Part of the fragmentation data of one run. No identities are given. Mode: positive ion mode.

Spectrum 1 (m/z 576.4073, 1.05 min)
576.4085: 999
559.3822: 224
544.3438: 65
544.1801: 6
515.3585: 7
460.2685: 222
457.2933: 6
457.2629: 8
447.2560: 44
439.1920: 8
425.2327: 8
415.2104: 153
403.2339: 6
359.2035: 9
321.2447: 12
315.1812: 5
309.1669: 7
303.2317: 5
281.1385: 22
277.2162: 63
259.2040: 6
233.1897: 28
221.1376: 7
209.1172: 11
191.1045: 5
184.0755: 5
177.1116: 24
175.0953: 5
165.0908: 16
147.0800: 9
135.0813: 10
133.0853: 51
121.0647: 16
89.0601: 11
57.0723: 7

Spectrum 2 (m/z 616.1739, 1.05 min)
616.1730: 334
599.4277: 12
576.4092: 999
559.3817: 264
557.1590: 41
544.3588: 33
515.3558: 10
460.2682: 118
459.2847: 11
447.2616: 56
415.2103: 75
321.2429: 17
281.1385: 12
277.2163: 73
233.1898: 35
177.1113: 25
165.0907: 19
133.0857: 24

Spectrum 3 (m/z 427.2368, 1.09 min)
414.2787: 43
414.2343: 355
397.2008: 999
395.9362: 28
344.3107: 113
327.0907: 24
327.0722: 139
313.1989: 25
313.1777: 37
313.1340: 50
309.1694: 37
299.1359: 48
263.1255: 846
251.0505: 33
247.1401: 55
233.0325: 43
230.2476: 445
215.1429: 41
209.0794: 41
207.1019: 207
205.0824: 40
199.1118: 129
186.9991: 29
179.0640: 28
173.1328: 28
173.0968: 41
171.1136: 27
156.0921: 39
149.0248: 114
142.0871: 25
135.0795: 439
133.0931: 73
133.0647: 180
129.0556: 48
119.0836: 148
59.0627: 420

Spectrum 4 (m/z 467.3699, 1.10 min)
449.3635: 56
431.3481: 109
427.2297: 162
414.2583: 53
414.2408: 294
397.2340: 35
397.2012: 999
385.1744: 51
344.3102: 32
327.0810: 308
299.2617: 91
299.1993: 60
263.1487: 69
263.1266: 947
247.1273: 134
233.0353: 40
230.2475: 556
217.1212: 39
212.2366: 51
207.1045: 143
205.0888: 44
201.1312: 37
199.1102: 49
187.0106: 36
171.1143: 46
169.1237: 45
161.0964: 50
157.1003: 33
156.0900: 33
152.0574: 32
149.0218: 43
143.0831: 31
135.0794: 233
133.0793: 30
133.0684: 120
123.1167: 29

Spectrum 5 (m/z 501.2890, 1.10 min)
482.3930: 39
482.2907: 39
482.2132: 79
467.3067: 58
467.1541: 58
465.3590: 222
456.3003: 57
449.3702: 76
447.3479: 370
442.2689: 38
429.3329: 148
427.2399: 73
427.2243: 194
414.2642: 191
414.2447: 153
414.2300: 55
411.3180: 72
401.3445: 72
397.1964: 999
344.3246: 50
327.0768: 234
299.2567: 155
296.2345: 46
279.2351: 75
263.1263: 616
230.2464: 355
207.0985: 122
201.1211: 38
199.1059: 57
186.9981: 49
149.0959: 55
147.1181: 54
137.0951: 47
135.0812: 57
119.0839: 73
59.0629: 149

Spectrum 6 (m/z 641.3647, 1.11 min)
641.3630: 777
639.3005: 14
542.4328: 12
542.4015: 20
542.3215: 477
532.3822: 999
532.2767: 17
525.3965: 30
525.1727: 36
524.3109: 42
515.3548: 374
502.3116: 25
501.3607: 12
471.3459: 25
467.3771: 23
465.3624: 19
457.2691: 14
403.2309: 115
397.1978: 26
359.2023: 12
321.2376: 15
315.1785: 15
277.2322: 11
277.2150: 64
233.1894: 43
209.1178: 19
184.0723: 135
177.1114: 20

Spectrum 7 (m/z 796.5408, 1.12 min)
796.5380: 562
779.5131: 46
641.3617: 999
641.2208: 11
542.4295: 11
542.3213: 271
542.2039: 17
532.3823: 627
525.1765: 49
524.3195: 21
515.3558: 223
502.3131: 29
471.3824: 12
414.2275: 19
403.2281: 57
397.2034: 25
321.2417: 15
277.2161: 55
233.1906: 23
184.0730: 60
133.0853: 21

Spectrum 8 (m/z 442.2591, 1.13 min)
442.2566: 229
397.1999: 649
321.2403: 235
291.1217: 13
279.1792: 25
279.1598: 168
279.1126: 27
279.0922: 57
276.9393: 12
274.3080: 12
274.2731: 699
263.1271: 332
256.2592: 72
237.0688: 33
219.0909: 15
219.0519: 40
209.0815: 92
207.1023: 85
205.0878: 59
199.1130: 16
195.0189: 58
191.0710: 100
181.0484: 13
177.0417: 23
171.1176: 21
167.0330: 44
161.0941: 13
159.1163: 16
157.1023: 19
149.0942: 34
149.0233: 999
135.0801: 109
133.0654: 50
119.0866: 187
69.0376: 17
59.0621: 25

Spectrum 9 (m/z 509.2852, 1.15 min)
509.2858: 259
494.3219: 999
492.3760: 18
488.3542: 406
488.2990: 16
486.8098: 11
476.3090: 64
474.3671: 22
473.3585: 13
473.2660: 56
471.3283: 240
468.3089: 107
450.2971: 12
442.2534: 15
415.2066: 15
397.2034: 45
359.2062: 88
311.2601: 13
277.2161: 35
274.2691: 28
263.1253: 16
233.1887: 20
209.1203: 11
184.0733: 387
165.0905: 10
125.0004: 21

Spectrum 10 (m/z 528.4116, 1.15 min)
528.4069: 98
518.3925: 30
518.3218: 999
516.6895: 21
511.3857: 66
509.3891: 58
509.3155: 30
509.2854: 309
509.2319: 29
500.3112: 94
494.4030: 18
494.3215: 761
493.3837: 38
492.3715: 28
488.3582: 334
476.3153: 78
475.3699: 32
474.3705: 38
473.2604: 39
471.3285: 166
468.3097: 72
450.2834: 14
442.2565: 21
427.2045: 22
415.2144: 43
397.1975: 26
371.2328: 17
359.2205: 15
359.2019: 81
297.2336: 14
274.2659: 15
263.1271: 13
258.1088: 18
184.0728: 444
133.0847: 20
124.9980: 16

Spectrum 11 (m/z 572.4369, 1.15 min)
572.4407: 187
555.4399: 18
528.4352: 18
528.4055: 228
528.3500: 35
528.2935: 29
519.3508: 17
518.3867: 23
518.3209: 999
511.3928: 147
509.3728: 77
509.2871: 386
501.2062: 63
500.3147: 101
494.3662: 47
494.3241: 977
493.3883: 100
488.3594: 392
476.3053: 77
475.3810: 70
473.2626: 72
471.3323: 262
468.3181: 140
447.3921: 27
415.2375: 26
415.2059: 36
397.2034: 35
359.2049: 73
345.2801: 24
321.2378: 18
279.2300: 19
258.1074: 18
221.1477: 45
184.0736: 313
177.1115: 32
133.0875: 44

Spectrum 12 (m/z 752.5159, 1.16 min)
752.5097: 482
735.5016: 51
597.3370: 999
572.4587: 26
572.4295: 67
572.3237: 15
555.4053: 23
528.4401: 27
528.4092: 73
528.3450: 12
518.3193: 424
511.3841: 39
509.3822: 19
509.2820: 157
509.2416: 12
500.3052: 31
494.3207: 336
493.3936: 35
493.3720: 10
488.3553: 112
473.2575: 29
471.3246: 77
468.3071: 63
415.2582: 17
415.2076: 13
371.2285: 19
367.2657: 15
277.2160: 44
274.2706: 11
265.1614: 13
239.1563: 20
184.0731: 35
177.1105: 13
133.0861: 24

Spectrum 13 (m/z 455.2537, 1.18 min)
455.2522: 135
444.3299: 999
444.2992: 29
444.2606: 29
427.3494: 19
427.3062: 791
427.2130: 14
419.3200: 33
419.1784: 388
401.3402: 14
399.2500: 48
399.2082: 46
391.3656: 14
324.2224: 35
321.2397: 29
315.1800: 830
314.2157: 12
279.1607: 77
277.2142: 105
271.1595: 23
263.2347: 24
233.1897: 98
227.1262: 17
209.1185: 118
191.1008: 13
177.1480: 12
177.1115: 37
165.0918: 145
149.0234: 21
147.0798: 53
133.1030: 12
133.0876: 65
121.0675: 46
119.0874: 20
59.0857: 12
59.0633: 640

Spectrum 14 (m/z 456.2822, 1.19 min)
456.2850: 351
444.3319: 999
427.3051: 886
421.3359: 20
419.3528: 26
419.2900: 26
419.1798: 374
401.3383: 31
399.2505: 26
399.2175: 42
399.1983: 28
391.3409: 32
324.2574: 23
324.2173: 57
315.1795: 690
279.2343: 26
279.1572: 17
277.2204: 79
271.1563: 27
251.2006: 18
233.1873: 83
227.1268: 19
209.1171: 67
207.1740: 25
177.1117: 33
165.0906: 116
156.1378: 190
149.0966: 21
149.0255: 37
137.1307: 17
119.0883: 20
98.0980: 21
88.1124: 27
60.0830: 24
60.0660: 21
59.0642: 214

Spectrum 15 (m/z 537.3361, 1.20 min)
537.3379: 283
520.3380: 999
519.4022: 11
502.3259: 39
456.2905: 16
444.3278: 15
427.3024: 11
184.0733: 549
124.9998: 14

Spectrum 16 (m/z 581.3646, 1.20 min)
581.3658: 337
537.4355: 23
537.4087: 69
537.3384: 761
520.3964: 10
520.3383: 999
520.2272: 33
519.4032: 24
502.3937: 27
502.3303: 49
501.3956: 19
494.3243: 11
444.3368: 13
340.2477: 17
184.0733: 196

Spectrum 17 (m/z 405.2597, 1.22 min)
405.2594: 708
400.9047: 65
400.3016: 417
400.2669: 40
400.2461: 64
400.2129: 85
399.3283: 148
399.2505: 179
399.2083: 131
398.3267: 218
398.2045: 552
397.2006: 999
383.2779: 713
381.3137: 32
301.1429: 102
300.1573: 28
299.1686: 31
299.1567: 42
271.1539: 844
264.1299: 82
263.1262: 332
249.1090: 104
233.1880: 34
233.1179: 52
209.1049: 29
208.1012: 104
207.1015: 210
200.1096: 57
199.1144: 54
171.1170: 37
165.0901: 133
149.0975: 40
147.0773: 64
135.0806: 33
133.0646: 186
121.0659: 61

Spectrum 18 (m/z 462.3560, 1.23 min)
462.3629: 113
435.1585: 961
428.3403: 408
409.3058: 71
405.2572: 693
405.1874: 71
405.1689: 88
400.3322: 61
400.3076: 293
399.3264: 236
399.2490: 131
399.2097: 294
398.3432: 149
398.3241: 277
398.2060: 413
397.1996: 999
383.2772: 639
383.1836: 77
381.3137: 68
349.0960: 82
301.1463: 122
277.2188: 117
271.1541: 560
264.1228: 57
263.1240: 220
250.1129: 83
249.1188: 124
233.1131: 80
223.1720: 65
207.1001: 86
199.1058: 87
135.0810: 158
134.0669: 86
133.0656: 104
120.0893: 117
119.0873: 86

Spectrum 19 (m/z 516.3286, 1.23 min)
462.3187: 184
462.2653: 123
457.2319: 635
445.3289: 80
435.1565: 824
428.3404: 493
405.2626: 999
405.1617: 230
400.3072: 328
400.2503: 114
400.2155: 124
399.3262: 162
399.2499: 257
399.2067: 200
398.3266: 352
398.2059: 433
397.2001: 967
383.2738: 636
383.1721: 243
299.1581: 124
293.1541: 65
277.2166: 79
271.1550: 843
264.1279: 105
263.1261: 168
251.1163: 106
249.1125: 292
223.1662: 114
211.1600: 104
207.0998: 126
165.0906: 73
135.0788: 198
134.0713: 105
133.0646: 99
119.0860: 275
104.1080: 140

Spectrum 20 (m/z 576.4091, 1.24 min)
576.4076: 458
568.3372: 999
559.3806: 109
550.3276: 76
544.3368: 723
526.3275: 54
516.3027: 29
509.2551: 17
457.2312: 12
447.2592: 25
277.2178: 32
233.1896: 16
221.1359: 11
184.0730: 357
177.1119: 16
165.0904: 14
133.0850: 36

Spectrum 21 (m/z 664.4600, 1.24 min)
664.4537: 227
647.4367: 18
620.8851: 14
620.5264: 17
620.4359: 616
620.3718: 28
620.3050: 26
603.4069: 194
576.4093: 780
576.2994: 34
568.4412: 10
568.3372: 999
559.3850: 173
558.2776: 33
550.3328: 50
550.3066: 21
544.3367: 706
526.3190: 67
516.3945: 22
516.3179: 13
447.2580: 17
435.1531: 13
321.2393: 32
277.2151: 102
255.1574: 30
233.1896: 51
209.1190: 12
184.0726: 89
177.1117: 55
165.0923: 17
147.0796: 25
133.0843: 36
121.0714: 11

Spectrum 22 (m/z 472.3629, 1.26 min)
472.3564: 217
465.3605: 102
465.3435: 31
465.2875: 39
465.2263: 999
455.3703: 96
455.2387: 61
449.4978: 30
449.3203: 20
449.2867: 793
437.3567: 30
405.1646: 434
404.9686: 19
395.3563: 85
393.0871: 28
391.3551: 89
383.3324: 138
383.2770: 28
301.1374: 25
263.2382: 15
249.1044: 45
233.1143: 54
133.1004: 16
133.0659: 64
129.0513: 16
119.0865: 218
117.0690: 20
115.0468: 10
88.1152: 18
59.0634: 46

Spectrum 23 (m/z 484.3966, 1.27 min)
484.3934: 81
472.3571: 363
472.3073: 42
472.2674: 53
467.3738: 296
465.3734: 42
465.2560: 443
465.2235: 792
455.3655: 83
455.2426: 104
449.3576: 384
449.3175: 71
449.2845: 999
437.3405: 92
431.3524: 322
421.3659: 140
419.3642: 40
419.3474: 60
413.3441: 124
413.2599: 60
405.1797: 57
405.1650: 271
403.3527: 149
401.3425: 68
391.3495: 43
383.3326: 170
383.2977: 38
279.2241: 41
263.2389: 71
249.1623: 54
163.1499: 44
144.1027: 35
135.0777: 37
133.0694: 48
119.0857: 69
88.1139: 86

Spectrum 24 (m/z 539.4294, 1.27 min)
539.4321: 27
532.3835: 999
532.2719: 104
515.3545: 379
504.4313: 71
484.3846: 91
473.1920: 36
472.3619: 75
472.2965: 27
467.3637: 138
465.2875: 61
465.2228: 442
455.3712: 27
455.2331: 40
449.3513: 72
449.2839: 288
421.3711: 28
405.1681: 108
403.3575: 71
403.2297: 100
383.3337: 68
321.2397: 61
319.2710: 66
315.1730: 37
293.2459: 29
291.2639: 29
277.2157: 75
263.2336: 34
262.1834: 27
233.1891: 50
221.1396: 33
209.1152: 33
191.1035: 30
177.1118: 62
165.0925: 44
133.0876: 56

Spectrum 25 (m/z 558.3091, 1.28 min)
542.4448: 20
542.4190: 29
542.3845: 14
542.3199: 999
532.3826: 116
532.2794: 12
523.4325: 11
521.4119: 10
515.3533: 42
499.2187: 82
483.2453: 383
465.2236: 22
449.2866: 29
371.2252: 20
337.2705: 49
162.9544: 11
146.9812: 34
104.1072: 16

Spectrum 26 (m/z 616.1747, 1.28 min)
616.1752: 203
566.3192: 999
558.3743: 11
558.2927: 329
557.1594: 22
542.4207: 32
542.3210: 470
532.3837: 45
525.1821: 11
515.3501: 20
507.2449: 427
499.2174: 69
483.2443: 160
465.2215: 13
449.2884: 13
383.2502: 17
337.2715: 14
146.9809: 18

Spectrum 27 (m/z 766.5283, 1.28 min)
766.5283: 519
764.0880: 22
749.4965: 42
676.2237: 56
623.3466: 11
616.4780: 11
616.4564: 12
616.2689: 27
616.1727: 586
614.2714: 15
566.4737: 21
566.3215: 999
558.4764: 36
558.2937: 396
557.1577: 83
542.4063: 14
542.3211: 502
532.3861: 73
532.2751: 23
521.3552: 20
515.3641: 18
507.2484: 470
503.4048: 11
499.2182: 96
498.1525: 11
483.2463: 193
465.2424: 13
371.2492: 19
361.2671: 22
337.2761: 42
291.2313: 13
177.1124: 13
175.0964: 12
146.9810: 10
133.0886: 25

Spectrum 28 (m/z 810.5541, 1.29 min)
810.5509: 527
793.5322: 43
766.6278: 15
766.5279: 822
749.5021: 120
676.2350: 107
623.3596: 17
617.1810: 17
616.4627: 31
616.1744: 548
566.3195: 999
558.4766: 26
558.3628: 21
558.2939: 334
557.1623: 103
542.4269: 36
542.3176: 477
532.3845: 63
507.2479: 458
499.2207: 90
483.2469: 192
465.2201: 26
463.2207: 34
449.2809: 15
397.2024: 52
383.2553: 18
361.2741: 13
335.2573: 19
317.2498: 17
291.2319: 45
247.2043: 19
193.1218: 15
177.1132: 38
175.0966: 14
146.9829: 23
133.0835: 45

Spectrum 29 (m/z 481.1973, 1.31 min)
481.2029: 301
478.3910: 25
478.3712: 25
478.3478: 82
478.2968: 768
460.2799: 164
425.3867: 12
425.3417: 659
371.1996: 568
356.2795: 96
337.2741: 999
306.2844: 20
306.2720: 10
295.2253: 30
291.1617: 49
263.2369: 42
231.1020: 39
227.1421: 26
227.1269: 101
215.0865: 59
189.1206: 43
171.1165: 79
165.0917: 26
159.0309: 36
159.0191: 71
147.1161: 17
145.1019: 14
135.1189: 30
133.0660: 76
121.1012: 25

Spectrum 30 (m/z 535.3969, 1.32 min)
535.3965: 182
526.4541: 12
526.3436: 175
526.2911: 397
508.2811: 59
494.3221: 999
488.3573: 67
488.3178: 27
488.2964: 62
482.3196: 193
481.1978: 43
478.3129: 21
478.2920: 57
478.2729: 14
476.3085: 103
471.4164: 38
471.3412: 19
471.3302: 35
471.2684: 14
467.2705: 72
425.3439: 69
415.2084: 14
385.2707: 103
371.1917: 38
359.2039: 24
354.2801: 21
353.2022: 19
339.2490: 87
337.2723: 71
311.2582: 16
291.1631: 31
249.1100: 71
233.1175: 13
231.1017: 20
209.1332: 15
184.0727: 216

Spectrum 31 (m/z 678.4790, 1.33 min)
678.4741: 999
661.4622: 37
661.4416: 113
618.3101: 42
618.1881: 88
582.4594: 48
582.3589: 27
582.2914: 998
535.3922: 350
535.3268: 35
526.4168: 35
526.3406: 157
526.2925: 366
523.2211: 285
508.2806: 50
494.3206: 784
488.3565: 124
488.3031: 103
482.3231: 160
481.2058: 29
478.2905: 94
476.3223: 45
471.3308: 37
467.2708: 109
464.3113: 76
425.3553: 66
415.2146: 31
385.2714: 138
339.2477: 118
337.2885: 37
337.2672: 38
309.1715: 38
291.2354: 49
249.1082: 56
184.0741: 75
133.0850: 74

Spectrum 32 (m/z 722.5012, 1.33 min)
722.4991: 799
705.4760: 77
678.4742: 999
661.4446: 171
618.3024: 84
618.2028: 58
618.1775: 140
617.1810: 103
582.2928: 746
547.4383: 38
542.3184: 29
535.3918: 240
535.3145: 33
526.3470: 101
526.3254: 35
526.2878: 292
523.2206: 152
508.2788: 40
494.3205: 673
488.3551: 28
488.2956: 53
482.3128: 128
481.1967: 49
478.3234: 27
476.3281: 31
467.2738: 43
464.3126: 30
425.3503: 36
385.2711: 95
371.1996: 38
339.2548: 104
337.2734: 56
291.2313: 99
247.2054: 35
177.1116: 77
133.0855: 80

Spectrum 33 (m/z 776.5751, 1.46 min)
776.5714: 999
774.0814: 8
759.5422: 14
591.3569: 120
547.3309: 5
542.3203: 177
483.2474: 123
337.2726: 6
221.1380: 5
177.1114: 18
133.0856: 24

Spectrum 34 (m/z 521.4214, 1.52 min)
519.6793: 37
503.4074: 25
503.3311: 288
502.3277: 108
185.0760: 184
184.0733: 999
124.9996: 45
105.1110: 27
104.1077: 102

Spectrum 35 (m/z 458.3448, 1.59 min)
458.3428: 699
441.3499: 74
441.3175: 999
405.3366: 106
315.1817: 653
291.2301: 90
247.2023: 110
217.1796: 26
209.1191: 127
199.1708: 99
165.0866: 120
163.1533: 45
147.0846: 127
133.0829: 310
121.0977: 77
121.0664: 597
119.0944: 57
119.0830: 140
89.0741: 33
89.0625: 110
71.0861: 59
59.0740: 40
59.0637: 67
57.0741: 79

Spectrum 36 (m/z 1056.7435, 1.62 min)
1056.7418: 458
644.4930: 828
644.3225: 25
627.4641: 21
600.4659: 240
534.2937: 16
519.3203: 14
518.3204: 999
459.2783: 181
415.2524: 39
177.1107: 13
133.0853: 10

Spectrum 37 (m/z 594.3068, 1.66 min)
594.3054: 748
559.4620: 10
534.3470: 78
534.2938: 999
522.3543: 134
498.3462: 33
478.2586: 54
475.2183: 216
449.1975: 25
437.1976: 12
419.1822: 11
216.9785: 14
184.0728: 36
104.1073: 21

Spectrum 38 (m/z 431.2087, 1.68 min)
431.2119: 87
400.3756: 46
400.3407: 999
341.2616: 111

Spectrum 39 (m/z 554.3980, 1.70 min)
554.3904: 97
544.3359: 196
519.3985: 11
518.3205: 494
517.3741: 17
512.4157: 20
496.3399: 999
485.2661: 57
478.3277: 41
459.2470: 326
339.2870: 13
313.2745: 28
184.0731: 121
146.9811: 11
104.1069: 13

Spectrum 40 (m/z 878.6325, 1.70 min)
878.6367: 483
861.6171: 13
679.4094: 41
556.4410: 999
554.6774: 11
554.3896: 41
544.3367: 83
539.4172: 97
521.4187: 34
518.3741: 13
518.3218: 177
512.4119: 12
503.4099: 34
498.3448: 60
497.3423: 25
496.3396: 610
485.2644: 34
478.3275: 32
459.2485: 106
371.2262: 363
327.2021: 18
283.1720: 15
221.1397: 17
184.0729: 40
177.1120: 58
133.0854: 69

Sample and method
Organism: Homo sapiens
Material: plasma
Title: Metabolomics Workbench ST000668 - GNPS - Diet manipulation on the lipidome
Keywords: Metabolomics Workbench, ST000668, MS analysis
Accession: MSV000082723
